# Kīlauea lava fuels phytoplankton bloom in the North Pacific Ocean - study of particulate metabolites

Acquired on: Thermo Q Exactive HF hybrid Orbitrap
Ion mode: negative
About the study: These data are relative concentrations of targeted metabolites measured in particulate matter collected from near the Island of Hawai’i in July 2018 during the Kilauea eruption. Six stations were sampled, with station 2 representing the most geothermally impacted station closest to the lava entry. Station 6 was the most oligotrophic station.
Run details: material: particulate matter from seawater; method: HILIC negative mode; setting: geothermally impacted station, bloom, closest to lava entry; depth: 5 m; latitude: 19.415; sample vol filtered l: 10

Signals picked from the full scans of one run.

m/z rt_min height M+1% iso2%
157.086 2.29 2.0e5 - -
187.097 2.29 1.5e5 - -
299.150 2.29 1.2e5 - -
134.894 2.29 1.1e5 - -
143.070 2.29 8.5e4 - -
299.187 2.29 7.4e4 - -
181.086 2.29 7.1e4 - -
157.050 2.29 4.8e4 - -
325.166 2.31 1.2e5 - -
140.071 2.31 9.1e4 - -
117.091 2.31 7.4e4 - -
90.970 2.32 3.0e5 - -
242.873 2.32 8.8e4 - -
226.108 2.34 1.3e5 - -
257.176 2.34 1.2e5 - -
87.008 2.34 8.4e4 - -
239.113 2.34 5.3e4 - -
61.027 2.35 2.3e5 - -
237.871 2.35 1.4e5 - -
240.871 2.37 2.3e5 - -
238.870 2.37 1.9e5 - -
236.870 2.37 9.1e4 - -
239.871 2.39 9.8e4 - -
562.875 2.39 8.4e4 - -
158.911 2.39 5.3e4 - -
169.008 2.40 2.0e5 - -
234.872 2.40 1.4e5 - -
209.045 2.42 2.9e5 - -
74.993 2.42 1.1e5 - -
124.990 2.42 8.7e4 - -
61.017 2.43 3.6e5 - -
60.957 2.43 1.8e5 - -
174.954 2.43 1.0e5 - -
60.976 2.45 1.4e5 - -
156.943 2.45 8.1e4 - -
346.872 2.45 7.4e4 - -
60.967 2.46 2.4e5 - -
135.029 2.48 8.4e4 - -
61.009 2.49 1.2e5 - -
155.946 2.49 1.1e5 - -
137.940 2.49 9.9e4 - -
79.956 2.49 9.1e4 - -
60.967 2.51 2.6e5 - -
195.905 2.51 2.2e5 - -
232.925 2.53 1.7e5 - -
227.795 2.53 1.3e5 - -
115.039 2.54 9.3e4 - -
292.892 2.54 6.9e4 - -
107.035 2.56 2.5e5 - -
109.040 2.56 1.8e5 - -
61.003 2.57 1.8e5 - -
426.839 2.57 8.2e4 - -
428.838 2.57 7.7e4 - -
140.968 2.59 6.3e4 - -
102.055 2.60 1.1e5 - -
60.869 2.62 3.3e5 - -
383.984 2.62 7.1e4 - -
447.297 2.65 2.1e5 - -
61.009 2.65 1.3e5 - -
157.015 2.67 3.6e5 - -
103.039 2.67 2.4e5 - -
92.049 2.67 1.6e5 - -
148.112 2.67 8.2e4 - -
211.282 2.67 8.2e4 - -
273.077 2.67 7.6e4 - -
565.360 2.68 1.9e5 - -
84.008 2.68 1.0e5 - -
214.080 2.70 3.6e5 - -
87.044 2.70 3.4e5 - -
141.000 2.71 2.1e5 - -
256.086 2.73 1.3e5 - -
117.055 2.74 5.1e4 - -
123.901 2.76 2.7e5 - -
233.155 2.76 1.0e5 - -
234.872 2.76 8.1e4 - -
134.894 2.76 7.8e4 - -
214.079 2.78 3.3e5 - -
250.145 2.78 1.1e5 - -
89.023 2.78 9.1e4 - -
115.039 2.82 6.9e4 - -
60.967 2.84 2.8e5 - -
158.008 2.85 2.2e5 - -
107.035 2.85 1.6e5 - -
411.090 2.85 8.4e4 - -
129.091 2.85 7.6e4 - -
87.008 2.85 7.1e4 - -
60.957 2.87 2.3e5 - -
355.099 2.87 1.3e5 - -
151.039 2.87 5.2e4 - -
265.148 2.90 9.9e4 - -
156.943 2.90 8.8e4 - -
281.249 2.90 7.7e4 - -
366.036 2.92 1.1e5 - -
208.934 2.92 7.6e4 - -
562.875 2.93 2.2e5 - -
98.024 2.93 9.4e4 - -
348.870 2.96 2.4e5 - -
312.171 2.96 1.0e5 - -
325.185 2.96 5.3e4 - -
125.035 2.98 1.9e5 - -
